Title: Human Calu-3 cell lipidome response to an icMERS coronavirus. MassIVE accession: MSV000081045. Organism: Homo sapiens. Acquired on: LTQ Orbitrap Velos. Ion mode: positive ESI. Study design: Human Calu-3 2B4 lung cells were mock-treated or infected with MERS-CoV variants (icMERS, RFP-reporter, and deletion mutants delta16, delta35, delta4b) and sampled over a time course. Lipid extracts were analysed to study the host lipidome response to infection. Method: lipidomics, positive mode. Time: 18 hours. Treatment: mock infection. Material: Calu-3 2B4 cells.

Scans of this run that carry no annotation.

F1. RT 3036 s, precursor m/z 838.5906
820.724 (4), 697.709 (2), 654.226 (2), 653.579 (100), 652.607 (13), 651.582 (9), 627.572 (12)

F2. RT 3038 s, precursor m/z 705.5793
186.077 (10), 185.077 (26), 184.073 (100), 125.000 (3)

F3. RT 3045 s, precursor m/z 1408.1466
888.636 (17), 887.723 (67), 886.894 (60), 886.141 (5), 718.657 (4), 717.633 (3), 705.578 (18), 704.609 (100), 703.715 (89), 686.644 (3), 685.629 (2)

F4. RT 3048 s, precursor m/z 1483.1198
963.688 (100), 794.618 (9), 780.609 (81), 717.660 (3), 703.638 (47)

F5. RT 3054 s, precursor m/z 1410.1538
186.077 (9), 185.077 (20), 184.073 (100), 125.000 (14), 98.984 (6)

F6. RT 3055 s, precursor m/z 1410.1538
890.723 (7), 889.736 (60), 888.753 (90), 887.781 (57), 886.892 (19), 886.124 (2), 808.831 (2), 720.753 (3), 719.703 (5), 718.679 (4), 707.653 (6), 706.648 (49), 705.676 (100), 704.692 (100), 703.661 (47), 687.746 (4), 686.705 (3)

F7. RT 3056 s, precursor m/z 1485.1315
1426.217 (4), 966.338 (3), 965.637 (100), 964.646 (85), 963.656 (27), 887.729 (3), 885.987 (2), 885.186 (2), 796.695 (11), 795.629 (8), 794.641 (2), 783.195 (2), 782.571 (66), 781.595 (58), 780.579 (37), 725.587 (2), 718.661 (2), 717.602 (2), 705.689 (15), 704.692 (36), 703.617 (48), 685.571 (3)

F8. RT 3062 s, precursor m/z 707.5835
187.081 (4), 186.077 (18), 185.077 (25), 184.073 (100), 125.000 (5)

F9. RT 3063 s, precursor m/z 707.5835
689.692 (19), 649.656 (2), 583.481 (3), 188.083 (3), 187.047 (14), 186.018 (41), 185.019 (40), 184.022 (100)

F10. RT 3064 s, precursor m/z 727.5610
727.563 (16), 668.489 (100), 667.485 (19), 544.497 (93), 543.494 (34), 542.490 (13), 522.515 (3), 146.982 (11)

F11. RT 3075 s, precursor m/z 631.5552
614.634 (6), 613.683 (12), 574.680 (7), 557.613 (9), 556.577 (17), 347.380 (28), 346.287 (100), 345.272 (62), 342.372 (8), 341.294 (14), 328.366 (10), 290.254 (20), 289.312 (17), 272.202 (17), 271.227 (12), 268.232 (14), 267.280 (15), 215.167 (6), 203.135 (8), 201.163 (6), 189.073 (8), 187.132 (9), 175.096 (11), 174.059 (6), 164.056 (10), 163.158 (14), 146.078 (6), 145.009 (8)

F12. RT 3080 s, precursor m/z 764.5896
666.460 (11), 623.503 (19), 579.525 (4), 337.274 (13), 203.179 (2), 185.077 (3), 184.073 (100), 133.101 (2), 119.086 (2)
